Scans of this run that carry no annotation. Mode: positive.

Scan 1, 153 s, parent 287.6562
mz = 96.079 120.046 124.074 125.003 125.079 126.089 127.019 145.042 145.074 159.090 162.091 166.085 167.088 170.063 179.066 192.098 195.090 205.093 211.093 217.117 219.112 220.116 239.082 256.122 257.123 262.154 279.150 284.141
INTENSITY = 4 6 62 5 11 4 4 12 4 9 6 65 7 4 6 7 24 4 4 16 100 13 7 53 6 9 11 5

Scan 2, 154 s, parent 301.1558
mz = 81.028 96.081 98.075 110.071 118.086 125.077 126.092 141.063 153.081 156.079 166.063 167.060 168.084 171.046 174.062 183.065 184.072 186.103 187.107 194.091 202.124 207.099 214.977 222.090 236.081 265.137 299.163 301.152
INTENSITY = 12 14 13 17 25 19 20 16 13 14 17 12 14 14 14 14 29 20 20 21 15 18 19 30 15 14 16 100

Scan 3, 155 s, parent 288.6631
mz = 83.086 88.021 94.036 120.046 124.076 125.080 126.090 133.080 145.042 145.077 159.092 162.091 164.067 166.084 168.101 170.062 179.064 195.090 217.116 219.112 220.114 239.082 256.123 257.129 262.151 265.103 279.154 280.163
INTENSITY = 9 11 8 13 28 13 22 7 13 10 10 9 8 44 43 10 9 45 38 100 13 19 33 25 9 7 15 14

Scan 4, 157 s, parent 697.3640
mz = 87.043 125.072 129.097 133.083 136.072 148.063 155.080 164.068 199.035 199.096 231.012 236.120 239.115 245.129 256.060 271.101 283.122 309.122 361.115 385.162 440.143 499.697 595.730 651.191 683.235 694.371 695.745 697.365
INTENSITY = 7 3 5 4 7 4 3 6 4 3 4 4 3 6 3 4 3 3 5 4 4 4 5 4 3 3 4 100

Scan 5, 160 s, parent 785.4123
mz = 85.026 86.097 89.058 120.082 133.084 142.050 160.089 170.060 209.169 234.024 270.081 272.100 285.155 314.038 324.111 367.084 406.020 415.177 426.148 473.304 527.347 562.721 663.271 743.101 764.439 767.450 781.708 785.419
INTENSITY = 5 5 10 7 8 6 5 9 5 6 5 5 7 5 5 6 6 6 6 5 5 5 6 5 6 5 7 100

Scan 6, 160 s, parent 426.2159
mz = 83.048 83.085 87.043 89.060 116.075 120.079 122.076 124.076 138.058 139.049 155.066 173.130 175.061 180.103 190.071 194.108 201.043 235.111 244.135 252.126 303.169 339.126 349.136 373.883 389.162 391.194 423.714 426.216
INTENSITY = 4 5 4 4 4 4 4 9 3 4 4 4 4 9 4 11 4 4 4 6 8 4 5 4 4 5 11 100

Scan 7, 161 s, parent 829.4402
mz = 87.045 129.108 155.068 171.078 229.122 232.089 244.129 254.115 281.166 287.147 288.135 339.141 349.095 362.192 363.651 365.117 382.050 448.135 459.560 464.128 528.634 568.049 631.918 632.314 808.444 810.695 817.282 829.441
INTENSITY = 4 4 7 4 4 4 4 4 4 4 5 6 4 4 4 4 4 4 4 4 4 4 4 4 4 5 5 100

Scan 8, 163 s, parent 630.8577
mz = 86.094 87.043 89.058 111.043 133.085 136.079 174.072 175.098 177.112 178.117 211.121 233.074 239.148 251.085 259.141 269.125 283.146 283.178 284.146 287.151 305.155 331.173 343.167 344.165 393.207 437.235 481.262 628.340
INTENSITY = 6 9 45 8 40 10 7 14 21 8 8 18 10 9 10 27 14 7 7 7 21 6 100 17 11 18 15 12

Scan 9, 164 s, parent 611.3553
mz = 84.081 86.094 89.056 120.081 133.085 136.079 156.077 159.092 168.068 177.109 180.102 207.088 225.134 229.130 237.139 243.116 270.138 285.156 287.147 305.162 343.158 344.168 375.215 391.195 414.218 608.324 608.806 609.321
INTENSITY = 22 14 34 18 100 28 14 19 15 26 23 20 25 17 16 19 19 27 17 19 16 38 16 14 23 31 19 37

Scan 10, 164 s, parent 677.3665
mz = 87.042 89.060 133.085 151.095 177.112 194.082 207.053 221.143 233.070 240.163 243.116 261.128 305.162 331.181 365.148 393.211 437.239 463.252 481.259 525.295 526.290 652.343 674.353 674.407 674.857 675.358 675.855 677.367
INTENSITY = 12 38 35 6 14 9 7 7 7 5 5 6 5 5 5 6 12 5 11 7 6 8 55 5 41 18 5 100

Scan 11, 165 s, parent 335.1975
mz = 101.107 152.062 180.079 190.067 192.072 205.077 206.084 207.091 208.095 292.181 307.194 335.198
INTENSITY = 3 2 4 2 3 4 5 100 12 3 8 59

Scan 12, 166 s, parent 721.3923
mz = 87.042 89.057 90.064 111.042 133.085 177.112 189.042 221.134 243.116 251.080 261.127 305.158 331.172 349.185 373.171 393.206 419.236 437.224 481.268 525.282 569.319 696.878 710.407 718.384 718.886 719.394 719.877 721.390
INTENSITY = 3 15 3 4 22 9 4 4 6 3 3 6 3 4 5 7 4 3 8 4 3 3 3 45 28 9 6 100

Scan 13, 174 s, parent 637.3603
mz = 184.105 197.104 211.121 212.125 224.128 225.147 235.117 269.130 271.107 283.146 285.155 299.138 301.155 335.194 343.164 344.174 348.199 394.217 438.200 466.233 467.243 468.248 469.250 591.315 592.317 593.331 594.338 637.359
INTENSITY = 13 12 16 11 12 15 11 17 14 12 29 18 19 14 30 70 30 23 27 98 31 75 20 100 43 47 29 20

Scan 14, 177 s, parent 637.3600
mz = 132.081 137.059 197.110 209.109 269.126 270.136 271.144 286.130 299.143 313.152 330.158 333.181 344.174 346.192 358.148 359.162 387.191 388.199 406.218 465.225 466.236 510.256 511.270 512.279 513.284 591.320 592.322 593.336
INTENSITY = 12 12 11 11 18 16 23 10 44 11 10 14 11 31 19 22 100 26 24 11 33 13 15 19 26 68 17 15

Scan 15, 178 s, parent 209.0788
mz = 84.962 85.026 89.032 95.039 109.067 115.022 135.040 139.069 145.030 151.113 163.038 165.137 181.051 187.071 191.137 192.062 196.056 198.164 209.081
INTENSITY = 4 5 3 4 3 4 8 3 13 6 100 5 4 4 3 3 4 6 17

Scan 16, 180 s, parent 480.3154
mz = 128.057 141.069 152.030 185.066 193.054 197.112 211.128 235.094 238.104 262.113 271.141 305.209 330.153 351.183 358.155 359.162 380.333 381.333 381.424 382.309 382.347 383.349 393.664 400.357 401.361 437.212 478.287 480.318
INTENSITY = 5 4 4 4 7 5 5 5 5 4 10 4 4 5 7 8 17 8 4 6 100 14 4 33 7 4 7 43

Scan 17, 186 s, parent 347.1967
mz = 184.102 186.091 213.101 217.132 227.116 228.122 229.130 231.113 240.129 241.135 242.144 243.149 245.129 246.134 247.144 257.123 257.165 258.168 273.164 274.169 283.147 287.137 301.155 302.161 303.166 319.168 329.184 347.197
INTENSITY = 2 2 3 4 2 2 2 3 2 4 3 12 13 8 2 2 46 10 2 4 2 2 38 14 5 5 3 100

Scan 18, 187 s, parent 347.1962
mz = 158.096 175.123 199.086 217.130 225.099 226.108 227.118 229.129 243.148 245.128 246.142 247.140 253.095 257.102 257.165 258.139 258.168 274.169 275.172 283.145 287.139 301.155 302.162 303.180 319.173 330.188 331.167 347.198
INTENSITY = 2 1 1 1 1 1 2 1 2 4 1 1 1 1 32 1 5 3 1 2 1 30 6 2 1 1 1 100

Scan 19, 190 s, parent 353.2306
mz = 79.049 109.096 124.116 137.025 148.078 149.097 150.085 160.087 164.127 175.120 179.091 179.131 180.115 207.082 208.087 223.022 231.170 233.120 235.130 257.122 289.144 293.084 306.107 336.180 336.210 351.242 353.229
INTENSITY = 10 8 8 9 18 9 13 7 8 7 7 16 11 10 7 8 8 12 8 5 11 7 13 6 8 10 100

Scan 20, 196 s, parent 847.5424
mz = 81.069 109.097 119.083 121.097 133.098 135.116 136.116 145.100 147.117 161.134 187.148 193.126 195.136 215.178 216.175 229.196 243.210 247.171 249.186 263.205 275.202 321.257 339.268 340.270 357.277 358.285 359.284 375.289
INTENSITY = 5 3 10 3 4 7 4 4 4 5 8 3 5 4 3 4 3 8 3 6 4 5 11 4 100 28 4 8

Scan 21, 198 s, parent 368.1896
mz = 91.057 94.064 95.084 97.001 105.000 105.068 119.079 121.062 128.062 132.010 159.133 168.945 185.108 209.107 213.074 234.087 238.113 245.140 262.164 293.169 308.171 309.182 317.056 319.229 322.182 331.213 350.176 368.190
INTENSITY = 12 7 8 8 8 7 9 8 12 10 11 7 10 8 8 9 11 9 8 8 15 7 7 8 10 11 8 100

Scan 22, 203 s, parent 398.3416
mz = 88.038 112.918 124.079 133.100 159.112 187.160 190.952 197.031 197.126 211.089 229.177 253.013 267.132 304.301 324.248 337.171 339.344 353.144 365.285 367.275 374.702 379.210 379.303 380.221 392.692 394.655 396.285 398.342
INTENSITY = 1 1 1 1 1 1 1 1 1 1 1 1 1 1 1 1 1 1 1 1 1 1 1 1 1 1 1 100

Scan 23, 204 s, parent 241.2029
mz = 83.048 84.082 86.092 98.098 101.059 102.063 114.044 119.083 153.088 163.149 175.943 180.109 183.177 196.092 201.028 205.095 207.107 210.002 211.239 213.114 217.977 218.002 220.204 223.177 231.118 233.107 233.828
INTENSITY = 51 16 23 10 100 14 8 9 8 8 10 11 8 13 17 11 8 10 8 10 11 9 14 8 14 16 14

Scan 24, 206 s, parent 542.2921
mz = 102.091 103.037 113.042 122.099 127.035 143.035 162.112 163.116 165.070 183.114 189.133 200.120 201.100 217.160 237.113 244.029 247.130 256.121 358.135 381.189 414.650 482.140 483.220 484.230 505.283 531.178 539.750 542.292
INTENSITY = 3 4 4 4 4 4 100 14 4 3 4 3 3 3 3 3 3 3 4 3 3 4 12 3 3 3 3 9

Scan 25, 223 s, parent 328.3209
mz = 81.032 85.098 86.095 90.942 95.048 97.096 99.043 111.026 157.101 157.123 175.037 178.094 186.168 188.166 189.167 202.095 230.205 238.091 250.993 257.054 270.929 276.207 288.140 293.207 299.172 299.886 303.107 328.322
INTENSITY = 9 7 13 10 9 10 7 9 6 4 10 7 11 24 12 9 10 7 6 6 7 6 9 5 6 7 10 100

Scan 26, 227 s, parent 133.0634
mz = 79.053 105.065 106.063 115.056 131.046 133.065
INTENSITY = 17 7 12 5 4 100

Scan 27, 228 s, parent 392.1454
mz = 79.053 105.068 106.072 107.047 115.049 133.063 134.066 135.059 136.062 147.045 161.058 183.061 193.079 201.071 202.074 214.070 216.060 227.089 244.059 244.091 253.102 255.078 286.103 355.266 364.151 365.152 373.273 392.146
INTENSITY = 4 7 3 8 3 88 4 70 4 8 26 4 3 55 6 4 4 4 3 3 8 3 5 6 12 6 4 100

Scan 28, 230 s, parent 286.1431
mz = 84.079 112.077 115.025 129.021 135.043 135.058 136.042 140.017 143.047 147.076 161.133 171.043 173.054 179.003 201.053 202.056 217.184 223.076 226.103 248.075 258.138 262.173 268.206 286.147
INTENSITY = 11 8 10 14 10 8 9 8 45 9 14 38 14 14 92 20 9 10 14 9 17 20 10 100

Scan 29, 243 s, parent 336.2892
mz = 82.067 83.048 88.038 100.073 102.044 107.083 135.040 176.062 199.054 202.077 203.085 216.052 219.206 231.077 243.210 261.095 267.072 273.182 274.058 275.110 278.252 279.250 282.916 311.041 317.250 323.082 325.116 336.290
INTENSITY = 8 7 8 7 8 10 8 6 6 6 6 6 5 5 7 8 4 8 6 5 6 6 5 8 8 4 6 100

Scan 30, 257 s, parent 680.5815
mz = 81.070 226.253 240.267 241.268 252.269 270.279 271.277 288.290 289.291
INTENSITY = 3 3 13 3 2 34 12 100 15

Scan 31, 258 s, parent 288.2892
mz = 81.066 88.071 95.084 109.096 135.043 180.147 192.976 213.123 226.265 230.966 240.246 240.274 241.270 242.235 242.957 252.272 253.275 270.179 270.281 271.011 271.285 271.310 288.291
INTENSITY = 8 6 20 6 6 6 10 6 8 7 9 17 16 8 6 11 5 5 100 3 5 9 57

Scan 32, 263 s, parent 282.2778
mz = 95.081 96.080 97.051 111.025 176.023 249.113 264.280 274.176 279.094 282.280
INTENSITY = 13 6 7 9 6 8 7 8 4 100

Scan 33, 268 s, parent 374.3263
mz = 85.101 99.041 149.132 201.170 203.024 255.114 255.233 256.234 261.040 289.143 304.125 308.286 329.063 331.210 354.327 355.332 356.265 371.202 372.274 374.328
INTENSITY = 3 2 3 3 2 2 96 18 4 3 3 3 3 2 2 3 2 3 3 100

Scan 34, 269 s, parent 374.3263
mz = 121.049 166.177 200.110 201.131 213.158 238.122 249.134 255.232 256.234 257.241 263.249 270.031 278.772 291.173 336.326 341.257 343.231 354.303 355.285 356.324 357.280 374.327
INTENSITY = 1 2 2 2 1 2 1 69 7 4 2 1 1 2 2 1 1 3 2 2 3 100

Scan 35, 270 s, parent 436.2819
mz = 83.071 130.086 155.008 162.039 167.853 177.971 201.168 235.123 264.268 273.224 282.282 289.065 320.162 320.825 326.303 362.248 383.325 398.329 399.329 401.341 416.336 417.351 418.272 419.277 419.319 434.354 434.376 436.285
INTENSITY = 12 16 19 12 10 10 11 10 62 12 30 10 10 10 17 15 28 12 19 15 28 12 66 12 10 24 19 100

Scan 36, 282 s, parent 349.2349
mz = 105.033 111.079 173.129 221.071 262.990 311.195 331.270 349.235
INTENSITY = 10 6 7 9 7 5 21 100

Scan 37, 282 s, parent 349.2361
mz = 84.082 107.087 145.095 151.148 164.033 179.109 190.963 209.082 212.013 255.287 285.068 311.863 349.235
INTENSITY = 7 7 9 10 6 6 11 6 5 6 4 10 100

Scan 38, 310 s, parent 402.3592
mz = 283.263 284.266 285.273 384.330 400.342 402.358
INTENSITY = 84 15 2 2 2 100

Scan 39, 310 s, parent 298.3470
mz = 105.068 107.086 150.088 158.191 220.127 234.948 249.101 250.940 265.157 278.249 282.279 283.175 298.348
INTENSITY = 10 9 9 7 11 6 9 12 11 10 8 12 100

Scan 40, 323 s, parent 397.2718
mz = 107.085 119.086 135.119 147.110 185.014 191.104 201.165 213.172 220.990 246.110 255.084 271.145 282.276 283.264 284.246 285.293 340.254 340.298 349.276 350.250 355.190 371.183 375.216 376.300 393.177 395.166 397.271
INTENSITY = 10 6 7 8 4 5 4 10 8 12 7 20 6 75 6 4 11 6 8 6 10 7 5 5 4 8 100

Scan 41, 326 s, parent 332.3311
mz = 91.052 240.268 241.271 295.314 312.326 313.329 330.341 332.331
INTENSITY = 11 8 1 1 3 1 2 100

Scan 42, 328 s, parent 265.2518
mz = 79.053 81.069 83.084 85.063 85.099 93.069 95.085 97.064 97.100 101.097 107.088 109.100 111.115 121.101 123.114 124.117 127.111 135.116 137.131 139.151 149.129 153.125 163.149 165.166 177.163 247.242 248.243 265.253
INTENSITY = 9 35 31 7 9 13 22 6 18 5 15 25 10 20 13 5 6 11 12 7 14 6 15 6 20 64 17 100

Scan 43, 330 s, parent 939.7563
mz = 321.211 322.214 339.221 340.224 341.224 345.236 357.232 358.236 375.241 376.245 639.487 640.494 641.499
INTENSITY = 26 4 95 14 5 11 89 17 38 7 100 33 8

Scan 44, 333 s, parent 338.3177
mz = 81.063 85.102 144.078 182.057 189.009 254.269 268.297 269.297 270.926 284.262 285.331 289.166 310.321 319.885 336.280 338.317
INTENSITY = 11 7 7 6 5 4 100 23 5 5 4 7 4 5 7 65

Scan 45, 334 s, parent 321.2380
mz = 95.047 103.030 136.101 175.033 193.035 220.144 222.004 265.206 268.217 283.228 301.170 321.241
INTENSITY = 13 12 13 9 5 8 11 11 8 12 11 100

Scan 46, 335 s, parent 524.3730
mz = 86.094 88.071 98.976 104.083 104.105 123.084 124.999 145.134 148.125 157.080 168.079 168.990 184.074 185.071 209.014 209.078 222.920 286.707 293.030 375.276 376.099 445.995 470.234 480.355 487.354 505.418 510.372 524.373
INTENSITY = 9 4 4 7 46 5 13 4 5 4 4 5 100 5 4 6 4 5 4 4 4 3 4 5 5 4 4 81

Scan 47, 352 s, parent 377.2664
mz = 109.100 123.043 129.979 133.085 151.088 155.948 163.153 165.114 214.909 229.846 233.232 264.110 277.245 302.806 313.202 357.279 358.328 375.452 377.269
INTENSITY = 5 6 7 12 8 9 11 11 8 9 8 11 15 4 9 6 11 7 100

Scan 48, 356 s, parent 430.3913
mz = 311.295 312.298 313.304 430.390
INTENSITY = 71 12 2 100

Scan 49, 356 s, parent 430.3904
mz = 311.295 312.299 313.300 430.391
INTENSITY = 85 16 2 100

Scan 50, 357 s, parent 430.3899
mz = 311.294 312.299 313.296 428.376 430.390
INTENSITY = 90 15 2 8 100

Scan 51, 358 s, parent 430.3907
mz = 311.295 312.298 313.304 369.301 428.376 430.391
INTENSITY = 48 9 1 1 10 100

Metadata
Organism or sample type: Homo sapiens
Mass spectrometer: maXis
Clinical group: liver cirrhosis
Method: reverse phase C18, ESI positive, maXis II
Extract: methanol-water (1:1)
Material: feces
Project: twin study
